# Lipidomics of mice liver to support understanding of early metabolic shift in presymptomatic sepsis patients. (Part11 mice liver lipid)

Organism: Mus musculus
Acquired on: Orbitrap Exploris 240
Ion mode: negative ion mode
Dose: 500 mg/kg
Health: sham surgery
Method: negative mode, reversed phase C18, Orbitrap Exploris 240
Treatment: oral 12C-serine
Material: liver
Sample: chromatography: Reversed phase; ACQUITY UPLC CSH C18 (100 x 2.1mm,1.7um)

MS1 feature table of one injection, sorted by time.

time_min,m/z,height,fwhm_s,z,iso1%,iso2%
0.58,348.895,1.5e5,3,-,-,-
0.58,546.841,1.3e5,4,-,-,-
0.58,630.802,1.3e5,3,-,-,-
0.58,258.917,1.3e5,5,-,-,-
0.58,280.908,1.1e5,3,-,-,-
0.58,614.827,9.7e4,3,-,-,-
0.58,530.867,8.5e4,3,-,-,-
0.58,432.857,8.3e4,3,-,-,-
0.58,426.840,7.7e4,3,-,-,-
0.58,494.827,7.4e4,3,-,-,-
0.58,568.832,7.3e4,5,-,-,-
0.58,400.909,7.1e4,3,-,-,-
0.58,516.818,7.0e4,3,-,-,-
0.58,782.751,6.9e4,3,-,-,-
0.58,798.724,6.9e4,3,-,-,-
0.58,714.764,6.8e4,3,-,-,-
0.58,760.759,6.8e4,4,-,-,-
0.58,646.776,6.4e4,4,-,-,-
0.58,744.785,6.2e4,5,-,-,-
0.58,412.865,6.1e4,5,-,-,-
0.58,578.790,5.8e4,5,-,-,-
0.58,828.747,5.5e4,5,-,-,-
0.58,730.736,5.4e4,3,-,-,-
0.58,668.767,5.2e4,3,-,-,-
0.58,694.772,4.9e4,5,-,-,-
0.58,882.687,4.9e4,4,-,-,-
0.58,806.754,4.8e4,7,-,-,-
0.59,608.811,1.3e5,5,-,-,-
0.59,294.954,1.3e5,5,1,16,-
0.59,540.824,9.5e4,5,-,-,-
0.59,342.878,9.2e4,3,-,-,-
0.59,692.772,8.5e4,5,-,-,-
0.59,435.957,6.8e4,2,-,-,-
0.59,708.746,5.7e4,3,-,-,-
0.60,456.862,2.0e5,7,-,-,-
0.60,524.849,1.2e5,8,-,-,-
0.60,592.836,9.7e4,9,-,-,-
0.60,676.798,7.8e4,5,-,-,-
0.60,472.836,7.4e4,5,-,-,-
0.60,624.785,6.8e4,7,-,-,-
0.61,255.066,2.5e5,3,-,-,-
0.61,204.974,1.5e5,9,-,-,-
0.61,415.025,1.2e5,3,-,-,-
0.61,586.820,1.0e5,10,-,-,-
0.61,722.794,6.8e4,7,-,-,-
0.61,208.977,6.6e4,9,-,-,-
0.61,203.978,5.5e4,5,-,-,-
0.61,334.939,4.8e4,9,-,-,-
0.62,670.780,7.2e4,5,-,-,-
0.62,388.875,6.2e4,8,-,-,-
0.62,738.769,5.5e4,7,-,-,-
0.64,260.932,1.3e5,3,-,-,-
0.64,230.958,1.2e5,3,-,-,-
0.64,262.930,1.2e5,3,-,-,-
0.64,272.959,1.1e5,12,1,28,-
0.64,654.808,1.1e5,13,-,-,-
0.64,251.966,7.6e4,3,-,-,-
0.65,329.927,1.9e5,3,1,20,29
0.65,342.992,1.6e5,3,-,-,-
0.65,225.025,8.0e4,4,-,-,-
0.65,225.008,7.1e4,3,-,-,-
0.65,360.828,7.1e4,3,-,-,-
0.65,339.955,7.0e4,3,-,-,-
0.65,466.964,6.9e4,3,-,-,-
0.65,355.009,6.4e4,3,-,-,-
0.65,385.961,5.2e4,4,-,-,-
0.65,241.039,4.9e4,3,-,-,-
0.65,308.935,4.8e4,7,-,-,-
0.65,362.934,4.8e4,5,-,-,-
0.66,299.934,2.1e5,3,-,-,-
0.66,283.006,2.0e5,4,-,-,-
0.66,375.932,1.6e5,3,-,-,-
0.66,365.904,1.3e5,3,-,-,-
0.66,289.906,1.1e5,3,-,-,-
0.66,224.027,1.1e5,3,-,-,-
0.66,330.992,1.0e5,3,-,-,-
0.66,367.901,1.0e5,3,-,-,-
0.66,325.017,8.4e4,4,-,-,-
0.66,309.963,8.1e4,3,-,-,-
0.66,253.015,8.0e4,3,-,-,-
0.66,377.930,7.7e4,3,-,-,-
0.66,291.903,7.7e4,3,-,-,-
0.66,301.931,6.7e4,3,-,-,-
0.66,219.060,6.6e4,6,-,-,-
0.66,329.013,5.8e4,3,-,-,-
0.66,242.176,5.1e4,3,-,-,-
0.66,247.963,4.9e4,3,-,-,-
0.66,305.927,4.7e4,8,-,-,-
0.68,285.077,1.3e5,3,-,-,-
0.68,327.015,6.7e4,2,-,-,-
0.69,523.283,5.8e4,5,-,-,-
0.70,403.946,1.6e5,3,-,-,-
0.70,207.837,9.8e4,5,-,-,-
0.70,321.059,8.2e4,3,-,-,-
0.70,205.840,7.9e4,5,-,-,-
0.70,215.868,6.7e4,7,-,-,-
0.70,257.819,5.7e4,5,-,-,-
0.71,323.969,2.4e5,4,-,-,-
0.71,325.967,1.1e5,3,-,-,-
0.71,267.002,1.0e5,3,-,-,-
0.71,203.065,4.8e4,3,-,-,-
0.73,499.306,1.7e5,5,-,-,-
0.73,305.917,1.2e5,40,-,-,-
0.73,446.845,7.0e4,28,-,-,-
0.74,201.071,2.4e5,4,-,-,-
0.74,538.062,2.2e5,4,-,-,-
0.74,396.944,2.0e5,3,-,-,-
0.74,248.900,2.0e5,10,-,-,-
0.74,576.037,1.9e5,3,-,-,-
0.74,540.058,1.7e5,3,-,-,-
0.74,386.951,1.7e5,3,-,-,-
0.74,378.857,1.7e5,5,-,-,-
0.74,574.039,1.6e5,3,-,-,-
0.74,339.200,1.6e5,3,-,-,-
0.74,638.833,1.5e5,18,-,-,-
0.74,227.495,1.1e5,2,-,-,-
0.74,421.226,1.1e5,4,-,-,-
0.74,684.825,1.1e5,6,-,-,-
0.74,576.803,1.0e5,8,-,-,-
0.74,514.832,9.7e4,5,-,-,-
0.74,440.828,7.8e4,7,-,-,-
0.74,644.788,7.8e4,3,-,-,-
0.74,648.791,5.9e4,7,-,-,-
0.74,452.844,5.6e4,8,-,-,-
0.76,394.946,2.6e5,4,-,-,-
0.76,339.056,2.5e5,3,-,-,-
0.76,225.008,2.3e5,3,-,-,-
0.76,500.919,1.7e5,3,-,-,-
0.76,353.013,1.6e5,3,-,-,-
0.76,456.992,1.6e5,3,-,-,-
0.76,380.949,1.4e5,3,-,-,-
0.76,308.907,1.4e5,7,-,-,-
0.76,359.021,1.4e5,3,-,-,-
0.76,486.882,1.4e5,16,-,-,-
0.76,451.969,1.3e5,4,-,-,-
0.76,278.908,1.1e5,19,-,-,-
0.76,424.911,1.0e5,14,-,-,-
0.76,518.833,7.2e4,12,-,-,-
0.76,628.807,6.0e4,7,-,-,-
0.76,492.833,5.8e4,19,-,-,-
0.76,458.861,5.5e4,8,-,-,-
0.77,377.947,2.3e5,4,-,-,-
0.77,398.039,2.2e5,4,-,-,-
0.77,530.042,1.8e5,3,-,-,-
0.77,418.894,1.8e5,24,-,-,-
0.77,447.058,1.7e5,3,-,-,-
0.77,369.080,1.6e5,4,-,-,-
0.77,328.956,1.6e5,4,-,-,-
0.77,700.804,1.4e5,12,-,-,-
0.77,508.815,1.2e5,5,-,-,-
0.77,370.044,1.2e5,4,-,-,-
0.77,641.298,1.1e5,3,-,-,-
0.77,564.830,1.1e5,18,-,-,-
0.77,576.863,1.1e5,7,-,-,-
0.77,501.322,1.1e5,3,-,-,-
0.77,319.987,9.7e4,3,-,-,-
0.77,296.882,8.4e4,17,-,-,-
0.77,265.148,8.4e4,5,-,-,-
0.77,548.852,8.3e4,7,-,-,-
0.77,768.792,7.6e4,7,-,-,-
0.77,758.766,6.8e4,5,-,-,-
0.78,386.931,2.1e5,4,-,-,-
0.78,368.006,1.4e5,4,-,-,-
0.78,297.153,1.3e5,8,-,-,-
0.78,261.115,8.6e4,3,-,-,-
0.78,388.927,8.0e4,5,-,-,-
0.79,367.918,1.4e5,5,-,-,-
0.79,356.924,1.1e5,26,-,-,-
0.79,554.869,1.1e5,16,-,-,-
0.79,586.820,8.4e4,32,-,-,-
0.79,293.087,7.3e4,3,-,-,-
0.80,232.764,1.2e5,19,-,-,-
0.80,234.761,8.9e4,12,-,-,-
0.80,616.840,8.3e4,11,-,-,-
0.80,622.856,5.5e4,13,-,-,-
0.81,294.885,1.7e5,35,-,-,-
0.82,409.930,9.7e4,3,-,-,-
0.82,230.766,8.5e4,9,-,-,-
0.82,419.958,7.2e4,3,-,-,-
0.82,411.927,6.2e4,3,-,-,-
0.82,520.832,5.4e4,15,-,-,-
0.82,706.759,4.7e4,14,-,-,-
0.83,207.837,1.2e5,13,-,-,-
0.84,325.996,1.2e5,3,-,-,-
0.84,459.040,8.8e4,9,1,35,-
0.84,568.268,5.0e4,3,-,-,-
0.85,327.994,7.2e4,3,-,-,-
0.85,367.065,5.4e4,4,-,-,-
0.87,619.289,1.1e5,3,-,-,-
0.88,473.054,1.6e5,3,-,-,-
0.88,313.078,1.6e5,3,-,-,-
0.88,479.030,1.5e5,3,-,-,-
0.88,497.035,1.2e5,3,-,-,-
0.88,470.978,1.2e5,3,1,24,-
0.88,441.937,9.8e4,3,-,-,-
0.88,401.052,9.4e4,3,-,-,-
0.88,396.001,9.3e4,3,-,-,-
0.88,445.059,7.7e4,3,-,-,-
0.88,442.024,7.7e4,3,-,-,-
0.88,460.875,6.3e4,14,-,-,-
